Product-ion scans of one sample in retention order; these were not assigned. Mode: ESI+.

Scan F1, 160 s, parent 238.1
58.7, 9
61.2, 9
100.3, 11
121.0, 9
125.7, 9
135.0, 17
145.1, 10
146.1, 9
147.0, 10
147.0, 9
152.1, 14
153.1, 9
158.4, 10
159.1, 10
160.5, 10
162.5, 10
162.9, 10
163.0, 25
163.1, 9
176.6, 10
177.1, 9
181.0, 15
195.9, 11
198.0, 10
208.1, 11
213.0, 18
217.5, 9
217.9, 10
220.1, 14
220.1, 9
220.9, 10
222.6, 9
222.9, 9
223.1, 10
238.1, 80
238.1, 100

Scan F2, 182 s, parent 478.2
86.8, 3
111.1, 3
114.8, 4
132.0, 4
148.8, 3
153.1, 5
168.1, 4
190.0, 6
208.1, 4
220.1, 5
225.1, 3
239.6, 3
242.1, 4
248.8, 4
250.6, 3
279.1, 3
294.2, 3
296.1, 4
303.2, 4
305.1, 4
348.1, 26
349.1, 10
373.2, 3
415.5, 3
417.7, 3
425.1, 3
442.2, 3
444.3, 4
446.2, 3
448.2, 8
450.3, 5
460.2, 4
461.2, 4
462.2, 4
476.2, 8
478.3, 100

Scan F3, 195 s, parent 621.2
85.4, 8
127.0, 9
170.0, 11
190.1, 9
198.8, 10
202.1, 10
207.1, 9
219.1, 10
238.1, 16
250.2, 9
266.1, 8
279.0, 8
285.2, 8
286.2, 8
303.2, 8
330.1, 8
330.1, 8
332.0, 9
360.1, 8
412.2, 8
413.2, 8
414.3, 33
440.7, 9
444.2, 9
447.2, 12
458.1, 9
479.2, 18
493.3, 9
520.2, 20
522.2, 100
523.2, 35
524.2, 18
618.3, 11
621.0, 8
621.3, 9
621.3, 10

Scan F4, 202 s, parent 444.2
102.0, 8
104.8, 8
128.1, 8
150.0, 7
156.0, 7
168.0, 13
176.1, 8
178.1, 10
181.1, 7
218.6, 7
236.1, 10
237.1, 10
239.0, 7
250.1, 8
255.1, 7
256.1, 8
263.1, 7
273.6, 8
275.1, 7
301.1, 7
310.1, 7
332.1, 9
338.1, 8
340.9, 8
373.3, 7
374.2, 7
376.0, 7
389.2, 7
401.1, 7
418.2, 9
424.2, 11
441.2, 7
442.2, 12
444.0, 7
444.1, 7
444.2, 100

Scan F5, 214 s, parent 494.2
100.9, 8
119.1, 9
135.1, 11
153.1, 8
157.2, 8
168.9, 8
181.0, 9
183.1, 8
188.0, 8
194.1, 8
196.1, 9
202.1, 12
206.1, 9
218.1, 8
232.0, 11
240.2, 8
250.2, 9
273.1, 8
274.1, 8
290.1, 9
331.4, 8
336.1, 13
336.2, 10
364.4, 9
365.1, 8
370.0, 8
376.1, 10
383.4, 8
386.2, 9
406.2, 11
407.2, 8
463.2, 8
476.2, 9
492.2, 13
492.2, 14
494.2, 100

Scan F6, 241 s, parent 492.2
153.1, 7
168.1, 6
170.1, 6
177.1, 7
179.1, 5
190.0, 22
202.1, 8
206.1, 10
219.0, 10
245.1, 7
251.1, 19
252.1, 7
258.1, 7
261.0, 5
288.9, 11
332.1, 6
332.1, 11
337.1, 7
342.2, 7
348.0, 6
349.2, 6
354.0, 5
356.6, 5
359.9, 6
362.1, 8
366.2, 5
383.1, 6
386.1, 7
395.1, 6
410.2, 5
442.2, 6
461.2, 5
489.2, 7
490.2, 8
490.3, 10
492.2, 100

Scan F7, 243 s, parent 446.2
131.1, 8
148.1, 15
166.1, 15
168.0, 16
185.1, 8
194.1, 8
201.1, 10
209.1, 8
238.1, 8
246.1, 20
247.1, 18
264.1, 12
266.1, 9
276.1, 15
282.2, 10
290.1, 10
292.1, 11
302.1, 8
309.3, 8
316.1, 56
332.2, 8
379.4, 9
380.3, 15
407.3, 10
408.2, 13
414.2, 11
426.2, 14
427.7, 12
428.2, 20
429.2, 16
430.2, 9
435.2, 11
437.2, 10
443.2, 11
444.3, 100
446.2, 89

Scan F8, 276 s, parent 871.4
97.1, 4
168.0, 7
179.1, 4
181.1, 4
226.2, 4
230.1, 4
278.1, 5
279.1, 4
286.1, 4
324.2, 4
370.2, 4
380.9, 4
387.2, 5
406.2, 7
414.3, 4
444.2, 4
449.2, 4
464.2, 4
468.2, 4
480.2, 5
484.1, 5
492.2, 4
498.8, 4
622.7, 4
650.3, 4
701.7, 4
740.9, 4
778.8, 4
785.6, 4
786.2, 4
854.4, 4
854.6, 4
855.5, 5
867.5, 5
869.5, 21
871.5, 100

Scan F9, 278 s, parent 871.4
97.1, 3
210.1, 4
215.1, 4
222.1, 4
236.1, 3
287.2, 3
317.1, 4
360.3, 3
414.3, 5
422.2, 4
433.1, 3
446.2, 4
446.6, 5
454.1, 4
458.2, 4
459.2, 4
498.2, 4
562.0, 4
597.7, 3
643.7, 4
660.2, 3
674.3, 3
676.4, 3
725.6, 4
725.7, 4
729.7, 4
743.3, 3
759.2, 3
833.4, 4
840.6, 4
841.7, 4
859.4, 3
867.5, 3
868.5, 5
869.5, 25
871.5, 100

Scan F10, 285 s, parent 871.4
143.1, 10
168.1, 14
192.1, 13
288.1, 11
317.1, 10
323.1, 11
334.2, 10
372.2, 9
384.2, 9
392.1, 11
413.3, 9
413.3, 10
435.2, 9
468.2, 10
471.2, 10
480.2, 13
482.2, 9
494.4, 10
498.9, 11
609.2, 11
656.8, 9
680.7, 9
682.7, 11
693.6, 10
718.4, 9
730.1, 10
732.9, 10
764.4, 9
766.6, 9
779.7, 9
813.6, 9
855.4, 9
858.4, 9
869.5, 82
871.4, 12
871.5, 100

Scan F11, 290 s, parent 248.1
81.2, 10
123.1, 17
135.1, 27
144.7, 10
146.0, 10
147.1, 19
160.6, 10
161.1, 10
163.0, 12
164.9, 11
172.1, 12
174.4, 10
177.0, 10
178.1, 25
179.1, 14
182.9, 10
188.1, 10
190.9, 11
191.1, 10
194.1, 12
201.4, 10
203.1, 15
204.1, 10
206.1, 11
207.1, 11
208.9, 16
210.0, 11
214.9, 13
216.5, 10
216.9, 10
224.0, 11
227.0, 12
246.1, 11
246.1, 12
248.1, 100
248.2, 18

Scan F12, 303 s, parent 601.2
132.8, 15
133.1, 11
151.0, 12
156.0, 10
168.0, 11
171.1, 11
208.1, 10
217.6, 10
225.4, 13
231.1, 10
259.0, 11
265.1, 10
265.2, 10
272.1, 11
292.2, 12
305.1, 13
309.2, 13
326.1, 10
342.8, 10
367.2, 11
373.1, 10
379.2, 10
404.2, 11
420.2, 13
439.9, 11
443.7, 12
444.2, 11
459.2, 11
483.2, 11
485.8, 10
500.1, 10
502.2, 22
520.8, 12
566.3, 11
601.3, 100
601.4, 18

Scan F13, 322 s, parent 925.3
46.9, 7
140.4, 9
153.0, 8
162.0, 7
163.1, 6
165.0, 7
169.1, 10
175.1, 8
205.1, 7
210.1, 8
218.1, 7
220.1, 7
228.1, 7
237.1, 9
246.1, 7
264.1, 7
300.2, 10
311.1, 7
372.1, 9
372.2, 7
390.3, 8
417.2, 6
438.2, 10
474.2, 15
475.2, 8
476.2, 12
500.2, 7
594.7, 9
679.7, 8
790.0, 10
854.2, 8
921.7, 7
922.0, 100
923.0, 34
923.4, 7
925.5, 10

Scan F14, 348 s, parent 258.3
82.0, 4
97.0, 4
116.9, 4
119.7, 6
131.0, 5
134.7, 4
143.1, 4
169.9, 5
171.1, 4
175.0, 4
179.0, 5
187.1, 4
187.1, 4
188.0, 5
189.0, 4
190.2, 4
191.0, 5
192.1, 4
196.1, 4
198.9, 4
200.9, 6
208.2, 8
212.2, 4
214.9, 5
216.9, 4
218.0, 4
225.3, 4
232.6, 5
234.9, 7
237.0, 8
240.2, 4
251.1, 5
256.3, 17
256.3, 10
258.2, 5
258.3, 100

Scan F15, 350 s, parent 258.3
69.6, 5
70.6, 5
92.9, 5
101.0, 5
115.1, 5
117.0, 7
123.0, 5
123.0, 5
127.9, 6
133.7, 6
135.1, 4
137.1, 5
147.1, 5
149.1, 6
153.9, 6
178.1, 5
189.2, 6
197.0, 5
198.7, 4
205.1, 6
208.6, 5
212.5, 5
213.6, 5
216.9, 5
217.9, 5
225.0, 5
238.1, 5
239.2, 5
240.1, 5
240.3, 5
256.3, 9
256.3, 15
258.0, 5
258.1, 4
258.1, 5
258.3, 100

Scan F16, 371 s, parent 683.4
61.3, 7
151.0, 6
166.1, 7
169.0, 8
207.1, 8
212.1, 10
222.1, 7
223.1, 7
224.1, 8
226.2, 6
230.1, 9
235.1, 7
272.4, 8
295.1, 9
296.1, 7
305.2, 7
321.2, 7
340.9, 7
346.9, 7
350.9, 6
372.2, 7
438.2, 7
443.3, 7
444.2, 8
476.2, 6
482.4, 8
545.3, 7
561.9, 7
585.7, 7
595.7, 7
597.8, 7
614.8, 7
620.7, 8
622.8, 8
638.4, 6
683.4, 100

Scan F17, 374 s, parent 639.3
109.0, 5
152.1, 5
195.1, 5
222.1, 5
230.1, 5
233.1, 6
241.5, 5
251.1, 5
254.2, 6
271.2, 8
272.7, 5
276.4, 5
302.2, 6
318.2, 7
345.2, 5
356.2, 6
358.0, 7
359.2, 6
361.2, 5
372.2, 5
384.2, 5
387.2, 5
387.2, 11
399.9, 5
407.3, 5
416.2, 7
427.8, 6
443.7, 6
447.2, 5
460.8, 5
553.3, 5
569.8, 6
613.8, 5
633.8, 5
639.4, 100
639.5, 5

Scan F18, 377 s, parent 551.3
150.0, 9
182.1, 7
187.1, 8
193.1, 7
208.1, 9
222.9, 9
235.1, 7
245.1, 9
245.9, 9
256.0, 8
256.1, 7
271.1, 10
275.1, 7
275.2, 8
287.2, 11
290.1, 9
291.1, 7
299.1, 10
302.1, 8
308.1, 9
323.9, 8
328.2, 9
357.9, 7
387.2, 9
397.7, 7
426.5, 9
442.1, 9
465.2, 14
471.0, 7
495.3, 9
503.2, 9
518.4, 10
527.0, 10
531.3, 8
549.1, 7
551.4, 100

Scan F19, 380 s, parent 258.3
97.1, 4
110.3, 4
119.1, 5
137.1, 5
146.4, 5
154.1, 5
157.5, 5
158.9, 4
165.2, 6
168.1, 5
169.1, 6
179.0, 4
181.0, 4
189.2, 6
195.1, 5
197.0, 5
200.9, 5
205.1, 5
212.9, 4
215.0, 4
216.9, 4
218.1, 5
218.9, 5
219.1, 5
221.4, 6
241.4, 4
247.2, 5
250.0, 5
251.5, 4
255.0, 5
256.1, 5
256.3, 11
256.3, 24
257.9, 7
258.3, 100
258.3, 5

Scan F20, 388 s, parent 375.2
50.1, 7
72.3, 7
121.1, 7
135.1, 7
141.0, 6
154.1, 7
163.1, 6
168.1, 13
169.1, 6
174.1, 6
180.1, 7
189.5, 6
210.0, 6
231.1, 6
244.2, 6
255.2, 6
280.9, 8
288.9, 7
307.2, 19
309.1, 7
324.2, 6
324.2, 7
331.9, 6
332.9, 7
333.2, 6
335.2, 6
335.9, 6
343.2, 6
356.1, 6
365.2, 7
369.7, 6
373.2, 6
373.3, 7
375.1, 7
375.2, 100
375.3, 7

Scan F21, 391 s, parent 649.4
83.1, 9
132.2, 11
151.1, 10
159.0, 9
168.0, 9
169.1, 8
174.9, 8
180.1, 8
222.0, 8
222.9, 9
224.1, 9
238.1, 12
244.1, 10
249.1, 9
251.1, 8
256.1, 11
256.2, 12
258.2, 12
260.1, 9
298.1, 8
308.2, 10
323.4, 8
348.2, 10
358.1, 11
379.2, 9
384.2, 10
419.1, 8
459.2, 10
582.0, 8
582.8, 9
584.4, 9
638.4, 8
647.3, 10
647.4, 8
649.4, 100
649.6, 10

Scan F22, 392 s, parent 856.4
137.0, 11
166.1, 10
168.1, 12
194.1, 10
196.7, 11
230.4, 10
240.1, 11
258.1, 10
277.2, 12
278.2, 9
282.1, 12
306.2, 12
328.1, 12
336.1, 11
340.1, 10
345.2, 10
374.2, 10
386.2, 9
388.2, 9
398.2, 13
399.2, 10
414.2, 11
447.2, 9
451.1, 10
460.2, 10
543.2, 10
640.8, 10
733.7, 10
821.4, 10
825.5, 10
837.4, 10
852.5, 39
853.5, 100
853.8, 10
854.5, 60
856.5, 20

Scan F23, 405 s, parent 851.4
153.1, 8
178.1, 7
192.1, 6
246.9, 8
251.1, 7
254.1, 8
265.1, 7
266.1, 7
274.1, 9
291.2, 7
332.1, 7
339.2, 7
384.2, 7
386.3, 7
392.3, 8
409.3, 7
430.2, 8
444.2, 8
456.2, 7
508.9, 8
647.9, 7
655.2, 8
672.0, 7
723.2, 8
738.3, 7
739.7, 7
746.1, 7
768.7, 12
786.1, 7
795.7, 7
800.3, 7
811.5, 7
817.7, 7
830.4, 7
849.5, 22
851.5, 100

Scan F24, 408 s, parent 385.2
64.2, 5
115.1, 5
149.0, 5
151.0, 5
154.1, 5
178.1, 9
190.1, 5
191.1, 6
195.1, 6
204.1, 6
218.1, 6
222.1, 5
232.1, 6
239.4, 5
248.1, 6
249.9, 5
258.1, 6
270.3, 8
273.1, 8
275.1, 5
286.2, 12
299.1, 12
336.2, 5
338.2, 12
341.8, 7
344.9, 6
353.1, 5
354.2, 8
355.2, 5
370.2, 34
371.2, 6
377.1, 7
383.3, 6
385.2, 7
385.3, 100
385.4, 6

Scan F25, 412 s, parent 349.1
65.9, 8
103.1, 8
121.6, 8
133.0, 8
149.1, 7
160.0, 7
161.3, 7
182.1, 9
184.5, 7
193.6, 7
215.7, 8
234.9, 8
235.1, 8
245.2, 7
270.1, 10
270.3, 15
271.3, 8
278.2, 7
280.1, 7
282.9, 7
283.2, 7
305.2, 8
305.3, 7
308.7, 8
309.2, 8
311.1, 8
320.9, 7
340.4, 7
347.2, 8
347.2, 12
347.3, 9
349.1, 8
349.1, 10
349.2, 100
349.2, 14
349.3, 10

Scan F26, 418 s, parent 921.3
46.1, 34
113.6, 22
117.0, 24
120.1, 22
126.0, 22
129.3, 26
153.0, 24
161.1, 30
167.1, 22
168.0, 100
179.1, 27
202.1, 23
208.1, 26
220.1, 21
220.7, 26
226.9, 23
262.1, 22
267.1, 21
269.1, 27
332.1, 21
371.2, 32
373.2, 25
389.2, 24
514.2, 26
678.0, 40
702.7, 28
722.3, 22
731.0, 23
786.4, 22
790.0, 24
832.7, 22
849.2, 23
858.4, 35
903.4, 26
919.2, 23
921.4, 30

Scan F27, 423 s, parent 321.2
80.2, 2
121.1, 2
139.0, 2
149.1, 3
153.1, 2
166.1, 2
168.5, 2
171.0, 2
177.1, 2
179.1, 2
195.1, 2
208.0, 2
220.9, 2
221.1, 14
222.1, 2
231.1, 3
231.6, 2
234.9, 3
235.1, 2
243.4, 2
244.1, 2
249.1, 10
250.2, 4
253.9, 2
262.9, 2
265.1, 2
267.0, 2
268.2, 2
281.6, 3
299.4, 2
306.1, 2
308.1, 2
319.2, 3
319.2, 6
321.2, 2
321.2, 100

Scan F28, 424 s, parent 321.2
63.4, 3
121.1, 4
135.1, 3
140.4, 4
148.1, 3
151.9, 3
160.1, 3
177.2, 3
180.1, 4
183.1, 4
194.1, 3
197.1, 3
209.7, 3
214.9, 3
221.1, 7
223.9, 3
230.0, 3
231.2, 3
231.6, 4
232.9, 3
239.6, 3
249.1, 14
265.2, 3
281.1, 3
289.0, 3
289.6, 3
291.0, 3
291.2, 4
298.4, 4
299.9, 3
299.9, 3
313.0, 3
318.9, 3
319.2, 3
319.2, 6
321.2, 100

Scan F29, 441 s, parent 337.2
71.2, 3
110.0, 5
120.1, 3
121.1, 4
123.0, 4
139.0, 2
151.1, 6
154.7, 2
165.6, 3
166.6, 3
179.1, 5
189.1, 2
193.1, 4
194.1, 6
209.2, 3
221.2, 3
222.2, 22
223.1, 3
223.2, 5
224.2, 3
234.2, 2
237.1, 6
251.2, 8
257.1, 4
262.2, 4
263.2, 100
264.2, 17
265.2, 3
266.2, 2
277.2, 5
291.9, 2
319.2, 10
330.3, 3
335.2, 4
337.1, 3
337.2, 71

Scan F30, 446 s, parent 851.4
106.3, 10
135.1, 12
138.5, 11
168.1, 22
188.7, 11
227.0, 13
227.1, 10
281.1, 10
288.1, 11
331.1, 10
333.2, 11
338.3, 11
346.1, 11
372.2, 18
396.2, 12
447.2, 11
460.2, 12
520.3, 11
588.1, 10
630.2, 12
630.7, 10
636.8, 10
644.8, 10
680.3, 13
695.3, 13
696.3, 11
727.8, 12
755.7, 11
764.9, 11
783.2, 10
783.7, 11
785.8, 12
795.8, 10
843.0, 12
849.4, 24
851.5, 100

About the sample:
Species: Cyanobacteria
Mass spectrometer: maXis
Preparation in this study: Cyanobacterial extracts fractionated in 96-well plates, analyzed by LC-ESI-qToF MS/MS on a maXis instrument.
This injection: method: LC-ESI-qToF MS/MS, maXis
Title: Cyanobacteria
